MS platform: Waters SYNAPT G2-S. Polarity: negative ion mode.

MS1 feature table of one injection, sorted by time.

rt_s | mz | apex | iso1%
370 | 909.623 | 1.0e3 | -
370 | 445.241 | 1.0e3 | -
370 | 909.916 | 8.3e2 | -
370 | 909.201 | 7.6e2 | -
370 | 438.816 | 7.4e2 | -
370 | 438.890 | 7.1e2 | -
370 | 690.114 | 5.7e2 | 119
370 | 688.778 | 5.3e2 | -
370 | 698.589 | 4.6e2 | -
371 | 459.094 | 4.8e3 | -
371 | 439.278 | 1.4e3 | -
371 | 439.077 | 1.3e3 | -
371 | 439.175 | 1.1e3 | -
371 | 908.975 | 8.2e2 | -
371 | 909.219 | 7.2e2 | 113
371 | 438.699 | 6.2e2 | -
372 | 359.171 | 2.7e3 | -
372 | 698.812 | 1.5e3 | 52
372 | 445.144 | 6.2e2 | -
372 | 445.088 | 5.1e2 | -
373 | 431.229 | 4.6e3 | -
373 | 381.160 | 2.8e3 | -
373 | 169.123 | 2.4e3 | -
373 | 201.113 | 1.5e3 | -
373 | 675.307 | 1.4e3 | -
373 | 283.061 | 1.4e3 | -
373 | 489.104 | 7.4e2 | -
374 | 387.167 | 1.7e3 | -
374 | 433.241 | 1.1e3 | -
374 | 373.188 | 7.3e2 | -
374 | 469.205 | 3.9e2 | -
375 | 419.229 | 2.2e3 | 29
375 | 285.040 | 2.0e3 | -
375 | 263.005 | 1.4e3 | -
375 | 285.171 | 5.2e2 | -
376 | 255.160 | 2.1e3 | -
376 | 245.049 | 2.0e3 | -
376 | 429.213 | 2.0e3 | -
376 | 392.135 | 1.5e3 | -
376 | 347.173 | 9.4e2 | -
376 | 284.150 | 6.4e2 | -
376 | 393.067 | 3.4e2 | -
377 | 565.287 | 5.1e3 | -
377 | 257.175 | 1.3e3 | -
377 | 458.240 | 1.0e3 | -
377 | 241.145 | 9.8e2 | -
377 | 445.245 | 8.4e2 | -
377 | 332.154 | 7.7e2 | -
377 | 1189.565 | 7.1e2 | 43
377 | 323.150 | 4.5e2 | -
377 | 508.222 | 4.5e2 | -
378 | 475.089 | 1.8e3 | -
378 | 495.224 | 1.5e3 | 45
378 | 399.167 | 1.1e3 | -
378 | 411.166 | 9.2e2 | -
378 | 319.049 | 8.0e2 | -
378 | 264.126 | 7.4e2 | -
378 | 329.118 | 6.7e2 | -
379 | 429.177 | 5.0e3 | 25
379 | 525.235 | 3.8e3 | 27
379 | 229.017 | 3.6e3 | 16
379 | 371.208 | 3.3e3 | -
379 | 473.073 | 2.8e3 | -
379 | 385.187 | 2.1e3 | -
379 | 271.155 | 1.8e3 | -
379 | 292.122 | 1.3e3 | -
379 | 149.061 | 1.0e3 | -
379 | 351.183 | 7.9e2 | -
379 | 351.055 | 6.9e2 | -
379 | 361.187 | 6.0e2 | -
379 | 245.011 | 3.9e2 | -
380 | 212.129 | 4.2e3 | -
380 | 377.071 | 3.0e3 | -
380 | 957.508 | 2.5e3 | -
380 | 375.202 | 2.1e3 | -
380 | 461.110 | 1.9e3 | -
380 | 196.098 | 1.2e3 | -
380 | 594.280 | 1.1e3 | -
380 | 214.144 | 1.1e3 | -
380 | 348.149 | 8.8e2 | -
380 | 197.118 | 3.0e2 | -
382 | 175.025 | 3.7e3 | -
382 | 334.167 | 2.5e3 | -
382 | 455.193 | 1.5e3 | -
382 | 489.104 | 9.3e2 | -
382 | 407.172 | 8.5e2 | -
382 | 297.171 | 7.9e2 | -
382 | 254.058 | 6.3e2 | -
382 | 527.035 | 4.7e2 | -
383 | 304.122 | 4.2e3 | -
383 | 113.024 | 2.8e3 | -
383 | 359.171 | 2.0e3 | -
383 | 162.022 | 1.2e3 | -
383 | 399.202 | 1.2e3 | -
383 | 433.209 | 1.1e3 | -
383 | 193.035 | 1.0e3 | -
383 | 379.013 | 9.4e2 | -
383 | 344.152 | 8.2e2 | -
383 | 267.124 | 7.9e2 | -
383 | 240.124 | 7.9e2 | -
383 | 349.134 | 5.8e2 | -
383 | 391.195 | 4.5e2 | -
383 | 225.150 | 4.3e2 | -
384 | 387.167 | 4.8e3 | -
384 | 719.315 | 3.9e3 | 64
384 | 457.209 | 1.7e3 | 38
384 | 223.134 | 3.6e2 | -
385 | 512.271 | 3.8e3 | -
385 | 364.180 | 2.7e3 | -
385 | 535.149 | 2.1e3 | -
385 | 270.172 | 1.2e3 | -
385 | 389.182 | 1.2e3 | -
385 | 249.116 | 1.1e3 | -
385 | 484.189 | 8.1e2 | -
385 | 468.953 | 8.1e2 | -
385 | 358.133 | 7.7e2 | -
385 | 263.129 | 5.9e2 | -
385 | 491.286 | 4.5e2 | -
385 | 274.112 | 4.3e2 | -
385 | 443.194 | 3.4e2 | -
386 | 475.089 | 3.0e3 | -
386 | 513.277 | 2.7e3 | -
386 | 161.100 | 2.3e3 | -
386 | 431.230 | 2.0e3 | -
386 | 362.163 | 7.0e2 | -
386 | 367.177 | 5.9e2 | -
386 | 426.162 | 5.7e2 | -
386 | 276.129 | 5.2e2 | -
386 | 191.020 | 3.3e2 | -
386 | 559.114 | 3.0e2 | -
387 | 460.098 | 4.7e3 | -
387 | 268.037 | 2.5e3 | -
387 | 267.030 | 2.5e3 | -
387 | 329.161 | 2.2e3 | -
387 | 515.159 | 1.8e3 | -
387 | 388.181 | 1.3e3 | -
387 | 297.041 | 1.0e3 | -
387 | 258.172 | 9.8e2 | -
387 | 433.243 | 8.7e2 | -
387 | 421.164 | 7.1e2 | -
387 | 229.145 | 5.7e2 | -
387 | 431.178 | 5.6e2 | -
387 | 469.207 | 5.5e2 | -
387 | 423.167 | 5.4e2 | -
387 | 631.282 | 4.9e2 | -
387 | 241.050 | 3.5e2 | -
387 | 290.999 | 3.2e2 | -
388 | 346.170 | 1.2e3 | -
388 | 389.218 | 1.1e3 | -
388 | 370.985 | 1.1e3 | -
388 | 459.225 | 8.1e2 | -
388 | 348.185 | 5.5e2 | -
388 | 428.199 | 5.4e2 | -
388 | 318.139 | 5.3e2 | -
388 | 299.187 | 4.1e2 | -
388 | 465.218 | 3.7e2 | -
389 | 345.150 | 3.1e3 | 29
389 | 411.203 | 1.3e3 | -
389 | 529.138 | 1.3e3 | -
389 | 280.118 | 1.1e3 | -
389 | 284.153 | 5.3e2 | -
389 | 267.090 | 2.9e2 | -
390 | 719.315 | 4.1e3 | 74
390 | 215.129 | 3.2e3 | -
390 | 222.113 | 2.5e3 | -
390 | 255.160 | 1.5e3 | -
390 | 386.164 | 1.1e3 | -
390 | 393.029 | 9.4e2 | -
390 | 313.072 | 9.3e2 | -
390 | 536.254 | 7.4e2 | -
390 | 391.201 | 6.9e2 | -
390 | 527.214 | 6.2e2 | -
390 | 453.213 | 5.4e2 | -
390 | 328.122 | 5.4e2 | -
390 | 453.144 | 3.3e2 | -
391 | 376.144 | 3.7e3 | 18
391 | 356.154 | 2.5e3 | 24
391 | 385.187 | 2.2e3 | -
391 | 369.123 | 1.6e3 | -
391 | 568.324 | 1.4e3 | -
391 | 437.182 | 1.3e3 | -
391 | 711.318 | 1.3e3 | 76
391 | 201.113 | 1.2e3 | -
391 | 265.110 | 1.2e3 | -
391 | 295.155 | 9.8e2 | -
391 | 343.213 | 5.3e2 | -
391 | 277.143 | 4.9e2 | -
391 | 282.171 | 4.3e2 | -
391 | 375.164 | 3.4e2 | -
392 | 1105.506 | 3.1e3 | -
392 | 285.041 | 2.5e3 | 21
392 | 349.202 | 1.5e3 | -
392 | 116.035 | 1.5e3 | -
392 | 281.139 | 1.3e3 | -
392 | 527.040 | 7.4e2 | -
392 | 313.165 | 6.1e2 | -
392 | 390.196 | 5.3e2 | -
392 | 373.188 | 4.4e2 | -
392 | 397.186 | 2.9e2 | -
394 | 364.998 | 5.0e3 | 16
